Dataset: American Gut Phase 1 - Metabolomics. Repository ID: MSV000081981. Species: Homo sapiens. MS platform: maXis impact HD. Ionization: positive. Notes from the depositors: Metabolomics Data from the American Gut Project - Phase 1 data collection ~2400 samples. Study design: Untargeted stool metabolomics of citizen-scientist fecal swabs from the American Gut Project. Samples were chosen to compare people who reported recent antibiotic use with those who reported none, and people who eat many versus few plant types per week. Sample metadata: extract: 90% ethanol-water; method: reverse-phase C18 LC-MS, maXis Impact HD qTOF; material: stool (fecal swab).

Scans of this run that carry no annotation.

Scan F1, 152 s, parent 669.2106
103.038 = 15
147.063 = 7
156.011 = 44
157.012 = 3
191.091 = 5
235.117 = 7
271.031 = 100
272.033 = 10
273.026 = 7
279.143 = 4
353.179 = 13
399.186 = 64
400.187 = 11
401.190 = 3

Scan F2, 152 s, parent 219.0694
126.043 = 3
139.051 = 7
146.042 = 11
148.057 = 3
151.026 = 2
155.046 = 8
159.049 = 8
161.063 = 12
168.053 = 27
181.060 = 5
190.066 = 30
196.065 = 2
207.052 = 2
219.070 = 100

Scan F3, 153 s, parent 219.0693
126.044 = 5
133.031 = 2
139.051 = 6
146.040 = 12
148.055 = 5
155.046 = 9
159.048 = 4
161.063 = 14
168.053 = 24
177.052 = 2
181.061 = 9
190.067 = 38
196.064 = 2
219.069 = 100

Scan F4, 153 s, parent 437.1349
163.029 = 2
177.042 = 3
203.059 = 2
207.052 = 4
221.066 = 3
233.070 = 2
247.082 = 3
251.081 = 4
277.095 = 2
291.109 = 2
321.119 = 2
379.128 = 11
435.217 = 6
437.136 = 100

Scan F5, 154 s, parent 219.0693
126.041 = 3
139.050 = 7
146.041 = 5
148.055 = 4
155.045 = 4
159.046 = 3
161.063 = 11
168.053 = 23
177.040 = 2
177.058 = 2
181.061 = 9
190.067 = 21
195.055 = 2
219.070 = 100

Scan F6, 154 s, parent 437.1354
163.027 = 2
177.043 = 3
189.044 = 2
207.052 = 3
221.069 = 4
247.081 = 2
251.083 = 3
265.095 = 2
277.095 = 5
335.138 = 2
379.126 = 10
393.143 = 2
435.218 = 20
437.135 = 100

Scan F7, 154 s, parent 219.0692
126.045 = 3
133.034 = 2
139.052 = 10
146.040 = 6
148.054 = 5
151.030 = 2
155.045 = 5
159.046 = 6
161.061 = 6
168.054 = 26
181.063 = 6
190.067 = 31
191.072 = 2
219.069 = 100

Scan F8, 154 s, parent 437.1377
159.033 = 2
195.058 = 1
207.054 = 4
221.067 = 2
233.069 = 3
251.077 = 2
277.094 = 5
321.121 = 2
379.123 = 8
393.147 = 2
405.170 = 3
435.133 = 2
435.219 = 39
437.137 = 100

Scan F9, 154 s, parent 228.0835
140.028 = 3
154.025 = 2
154.064 = 8
155.066 = 2
176.039 = 2
180.069 = 3
180.965 = 1
181.075 = 61
182.079 = 8
189.046 = 2
199.086 = 100
200.091 = 13
209.069 = 12
228.083 = 22

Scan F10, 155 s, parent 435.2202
89.060 = 5
203.058 = 3
207.050 = 4
251.076 = 3
277.093 = 4
349.187 = 2
379.127 = 8
383.196 = 3
404.416 = 3
405.176 = 7
415.247 = 5
416.255 = 4
433.206 = 3
435.218 = 100

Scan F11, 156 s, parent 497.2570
233.067 = 3
409.171 = 3
437.232 = 4
449.203 = 2
453.200 = 12
454.206 = 2
479.250 = 23
480.207 = 2
480.251 = 4
481.254 = 2
494.190 = 2
495.205 = 8
495.234 = 9
497.256 = 100

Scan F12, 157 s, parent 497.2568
233.068 = 3
251.076 = 5
393.159 = 2
437.150 = 2
437.222 = 4
453.195 = 17
454.204 = 4
477.227 = 2
479.244 = 30
480.247 = 8
481.253 = 3
494.224 = 12
495.234 = 13
497.258 = 100

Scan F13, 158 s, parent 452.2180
393.209 = 57
394.211 = 11
395.214 = 3
452.218 = 100

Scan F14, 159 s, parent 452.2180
393.209 = 46
394.212 = 9
395.218 = 2
452.217 = 100

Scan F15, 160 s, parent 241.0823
139.050 = 6
146.041 = 5
148.057 = 3
155.046 = 5
159.048 = 3
161.063 = 15
168.053 = 15
181.061 = 10
183.076 = 7
190.068 = 13
203.075 = 10
212.079 = 18
218.084 = 4
241.083 = 100

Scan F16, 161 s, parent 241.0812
139.051 = 6
146.040 = 6
148.057 = 4
155.045 = 7
161.064 = 13
168.053 = 14
177.062 = 2
181.061 = 7
183.075 = 6
190.066 = 17
203.075 = 11
212.078 = 17
218.079 = 4
241.082 = 100

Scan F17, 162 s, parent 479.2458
89.059 = 52
133.085 = 49
134.087 = 8
177.110 = 24
178.116 = 3
221.138 = 8
415.256 = 4
423.150 = 4
459.279 = 100
460.283 = 40
461.286 = 7
476.305 = 54
477.310 = 20
479.247 = 29

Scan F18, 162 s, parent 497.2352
103.075 = 1
153.097 = 1
170.032 = 1
205.009 = 2
265.106 = 1
277.103 = 3
293.074 = 2
407.187 = 4
408.195 = 3
459.277 = 2
478.246 = 2
479.236 = 2
495.239 = 27
497.236 = 100

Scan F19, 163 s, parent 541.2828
207.052 = 2
233.067 = 2
251.083 = 2
303.110 = 2
453.204 = 3
481.246 = 2
497.226 = 22
498.230 = 2
523.272 = 22
524.282 = 5
538.253 = 7
539.228 = 7
539.270 = 8
541.283 = 100

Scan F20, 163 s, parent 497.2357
407.188 = 1
437.235 = 12
438.240 = 2
495.241 = 100
497.238 = 17

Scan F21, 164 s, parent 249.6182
126.042 = 10
139.053 = 10
145.019 = 13
161.063 = 39
163.026 = 29
174.070 = 13
181.037 = 15
183.078 = 30
189.044 = 12
205.091 = 47
207.053 = 53
227.103 = 100
233.071 = 36
248.114 = 11

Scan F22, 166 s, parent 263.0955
139.051 = 7
146.042 = 9
155.046 = 6
161.065 = 9
168.054 = 19
181.062 = 9
183.077 = 10
190.067 = 7
203.075 = 15
212.080 = 14
225.087 = 15
234.093 = 8
240.093 = 6
263.096 = 100

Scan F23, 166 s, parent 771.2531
103.038 = 28
131.070 = 3
133.086 = 4
147.063 = 8
156.010 = 19
191.091 = 6
235.117 = 8
279.143 = 5
285.020 = 25
287.015 = 9
441.233 = 10
487.238 = 100
488.241 = 19
489.243 = 4

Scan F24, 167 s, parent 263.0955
146.042 = 8
155.045 = 5
159.050 = 6
161.063 = 9
168.053 = 17
181.062 = 11
183.078 = 6
190.067 = 7
203.075 = 11
212.080 = 8
225.088 = 10
234.093 = 9
240.093 = 6
263.097 = 100

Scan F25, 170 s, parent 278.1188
139.051 = 6
146.039 = 5
161.067 = 10
168.051 = 10
177.040 = 6
181.060 = 11
183.076 = 13
196.082 = 10
203.073 = 11
205.090 = 15
207.056 = 5
227.102 = 6
233.070 = 10
278.119 = 100

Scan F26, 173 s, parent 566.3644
87.043 = 3
89.059 = 30
131.069 = 2
133.085 = 36
134.089 = 2
177.111 = 13
221.138 = 4
265.164 = 2
309.190 = 2
547.332 = 68
548.337 = 16
549.337 = 4
564.359 = 100
566.363 = 6

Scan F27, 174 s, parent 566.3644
87.044 = 3
89.059 = 30
103.037 = 2
131.069 = 2
133.085 = 33
134.089 = 3
177.111 = 12
221.137 = 6
265.162 = 3
547.332 = 64
548.335 = 14
549.338 = 4
564.358 = 100
566.366 = 6

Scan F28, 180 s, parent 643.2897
87.044 = 2
103.037 = 1
189.045 = 1
207.020 = 1
207.051 = 1
481.268 = 1
525.288 = 8
583.294 = 18
584.290 = 6
585.292 = 2
625.313 = 1
640.312 = 2
641.301 = 100
643.295 = 31

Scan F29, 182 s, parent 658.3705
164.069 = 2
599.261 = 3
605.276 = 3
658.370 = 100

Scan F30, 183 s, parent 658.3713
233.071 = 2
599.253 = 2
605.278 = 3
655.414 = 2
658.370 = 100

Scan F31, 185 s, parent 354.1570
89.060 = 1
103.040 = 2
168.054 = 1
177.059 = 1
182.062 = 1
195.093 = 1
207.051 = 1
251.082 = 1
328.655 = 1
338.709 = 1
351.148 = 1
351.654 = 1
352.151 = 5
354.157 = 100

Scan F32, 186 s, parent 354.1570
103.038 = 4
104.043 = 1
133.084 = 1
146.040 = 1
168.052 = 1
169.054 = 1
173.083 = 1
195.095 = 2
251.080 = 1
323.148 = 1
351.149 = 1
352.154 = 4
352.655 = 2
354.157 = 100

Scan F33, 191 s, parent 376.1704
87.045 = 1
89.058 = 2
103.038 = 8
103.074 = 1
133.086 = 2
163.097 = 1
173.079 = 4
195.090 = 3
217.108 = 2
235.119 = 1
261.130 = 1
374.162 = 3
374.661 = 1
376.171 = 100

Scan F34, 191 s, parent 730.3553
613.341 = 14
614.343 = 4
671.346 = 56
672.350 = 17
673.351 = 4
727.409 = 2
730.356 = 100

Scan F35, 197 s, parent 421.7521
89.059 = 2
103.039 = 2
133.086 = 3
151.066 = 1
177.109 = 2
195.088 = 1
265.164 = 1
420.197 = 100

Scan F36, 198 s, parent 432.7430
89.060 = 45
103.037 = 75
133.083 = 24
166.084 = 18
177.111 = 27
188.105 = 29
217.107 = 17
221.138 = 28
239.119 = 18
261.132 = 18
283.142 = 24
424.224 = 21
424.733 = 20
431.189 = 100

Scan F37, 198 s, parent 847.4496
291.104 = 3
298.053 = 4
299.205 = 3
304.200 = 3
336.272 = 4
436.146 = 4
644.059 = 3
684.599 = 4
789.451 = 11
814.737 = 4
843.495 = 5
844.497 = 6
845.494 = 4
847.451 = 100

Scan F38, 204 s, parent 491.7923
89.061 = 58
133.085 = 100
166.088 = 44
177.113 = 43
188.102 = 31
210.114 = 57
221.137 = 20
254.137 = 18
276.156 = 19
480.801 = 24
483.234 = 16
483.283 = 66
483.782 = 74
490.216 = 23

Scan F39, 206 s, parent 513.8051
89.059 = 89
133.086 = 100
144.077 = 41
175.097 = 18
177.110 = 80
188.101 = 57
210.117 = 17
221.138 = 41
232.128 = 21
505.294 = 91
505.798 = 36
511.175 = 22
511.239 = 17
513.805 = 61

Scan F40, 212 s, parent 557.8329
89.059 = 50
103.036 = 30
133.084 = 100
177.110 = 36
199.121 = 20
221.143 = 26
232.129 = 24
243.149 = 16
496.207 = 15
549.261 = 23
549.317 = 16
549.768 = 15
549.827 = 21
550.258 = 19

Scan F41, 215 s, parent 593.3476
87.045 = 20
89.058 = 100
103.039 = 43
133.087 = 65
144.079 = 28
166.090 = 28
177.111 = 31
199.123 = 20
217.102 = 22
221.132 = 21
276.155 = 21
590.316 = 24
591.251 = 18
591.354 = 26

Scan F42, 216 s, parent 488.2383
126.092 = 4
133.083 = 3
180.100 = 4
213.104 = 4
225.100 = 3
292.111 = 3
317.151 = 3
327.126 = 4
345.146 = 100
346.147 = 21
410.210 = 4
470.211 = 3
474.353 = 5
488.239 = 40

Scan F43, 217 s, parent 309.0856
160.050 = 3
177.056 = 7
180.083 = 7
205.073 = 12
206.083 = 23
207.089 = 9
216.066 = 3
217.080 = 7
234.076 = 5
235.088 = 8
263.080 = 100
264.085 = 5
281.092 = 23
309.088 = 93

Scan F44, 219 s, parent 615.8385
89.057 = 26
103.039 = 46
133.084 = 44
143.103 = 33
177.109 = 23
191.088 = 20
228.909 = 22
305.156 = 25
329.959 = 46
572.344 = 19
612.997 = 19
613.361 = 41
613.859 = 62
615.837 = 100

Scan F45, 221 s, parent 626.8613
89.059 = 20
103.037 = 23
133.084 = 19
175.097 = 12
177.111 = 32
243.939 = 11
245.934 = 22
259.151 = 11
285.951 = 13
301.157 = 14
394.969 = 12
623.030 = 96
624.033 = 100
625.303 = 13

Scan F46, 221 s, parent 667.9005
89.060 = 83
114.090 = 16
133.087 = 72
166.089 = 24
177.114 = 30
355.090 = 22
656.903 = 38
659.392 = 46
659.896 = 38
660.394 = 23
665.306 = 17
665.432 = 54
665.922 = 26
667.901 = 100

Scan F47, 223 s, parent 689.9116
89.059 = 67
133.085 = 78
144.074 = 30
166.089 = 40
177.111 = 38
243.153 = 31
264.139 = 31
681.395 = 48
682.404 = 43
687.343 = 37
687.441 = 34
687.937 = 32
688.367 = 31
689.913 = 100

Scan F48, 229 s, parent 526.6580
80.054 = 15
87.045 = 11
89.060 = 75
102.067 = 13
133.085 = 100
144.077 = 14
146.092 = 11
164.102 = 15
177.115 = 50
199.127 = 18
215.127 = 37
221.138 = 52
232.123 = 16
235.119 = 11

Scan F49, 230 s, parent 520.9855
80.053 = 21
89.059 = 56
102.069 = 26
103.037 = 35
124.080 = 24
133.085 = 100
146.092 = 20
155.097 = 15
173.128 = 15
175.093 = 29
177.111 = 49
221.136 = 26
518.273 = 13
519.286 = 15

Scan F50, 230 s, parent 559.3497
89.058 = 9
124.076 = 6
133.084 = 18
177.110 = 7
215.126 = 100
216.130 = 13
241.143 = 9
259.155 = 12
303.179 = 12
523.308 = 19
541.319 = 18
557.311 = 21
557.641 = 6
559.356 = 23

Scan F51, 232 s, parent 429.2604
89.058 = 7
107.083 = 8
128.069 = 5
136.118 = 5
186.039 = 6
294.111 = 7
303.198 = 5
323.176 = 6
336.880 = 6
360.159 = 5
400.106 = 7
420.234 = 6
427.265 = 8
429.263 = 100

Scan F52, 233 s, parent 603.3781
133.083 = 16
180.099 = 6
189.107 = 7
197.117 = 8
215.126 = 100
216.130 = 10
259.148 = 11
303.179 = 14
437.183 = 8
542.990 = 6
567.340 = 13
585.346 = 17
586.346 = 8
603.375 = 21

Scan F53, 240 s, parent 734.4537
89.060 = 18
197.117 = 13
215.128 = 84
227.134 = 7
259.152 = 8
303.179 = 18
329.203 = 6
391.233 = 12
435.249 = 8
453.267 = 7
534.286 = 8
584.345 = 7
700.429 = 11
734.460 = 100

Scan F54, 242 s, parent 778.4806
89.059 = 27
133.088 = 15
177.118 = 9
197.120 = 8
215.128 = 84
216.131 = 7
259.153 = 19
507.275 = 7
556.231 = 9
607.362 = 9
625.143 = 8
688.374 = 9
757.415 = 8
778.481 = 100

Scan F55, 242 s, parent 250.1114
115.052 = 7
134.043 = 6
150.065 = 6
151.043 = 6
167.022 = 7
182.047 = 96
183.049 = 11
190.073 = 7
198.137 = 8
228.017 = 7
231.029 = 7
233.132 = 9
237.156 = 10
250.110 = 100

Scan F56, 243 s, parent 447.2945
105.055 = 4
128.067 = 13
129.055 = 4
161.128 = 5
223.117 = 5
377.288 = 4
385.142 = 4
404.355 = 3
428.317 = 100
429.129 = 5
429.321 = 16
430.323 = 9
445.216 = 5
447.293 = 93

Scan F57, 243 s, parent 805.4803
89.057 = 24
125.091 = 14
133.083 = 20
212.131 = 12
215.127 = 100
216.132 = 12
221.954 = 13
259.146 = 18
387.254 = 18
398.250 = 16
515.300 = 15
524.311 = 12
763.076 = 17
789.514 = 14

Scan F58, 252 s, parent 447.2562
193.049 = 15
237.075 = 15
261.157 = 6
359.081 = 7
385.097 = 9
386.100 = 7
403.146 = 7
411.176 = 5
428.322 = 7
429.121 = 19
429.306 = 5
430.122 = 10
445.259 = 15
447.256 = 100

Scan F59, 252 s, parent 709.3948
195.006 = 18
233.116 = 14
260.155 = 13
293.125 = 33
354.200 = 15
376.257 = 15
459.212 = 15
460.223 = 33
461.239 = 14
585.306 = 17
706.386 = 21
707.434 = 17
707.779 = 20
709.392 = 100

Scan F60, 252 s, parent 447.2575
145.099 = 4
149.023 = 6
237.078 = 18
337.227 = 4
341.067 = 5
385.091 = 7
393.263 = 4
401.128 = 5
403.139 = 4
411.289 = 6
428.290 = 4
428.318 = 6
445.257 = 12
447.258 = 100
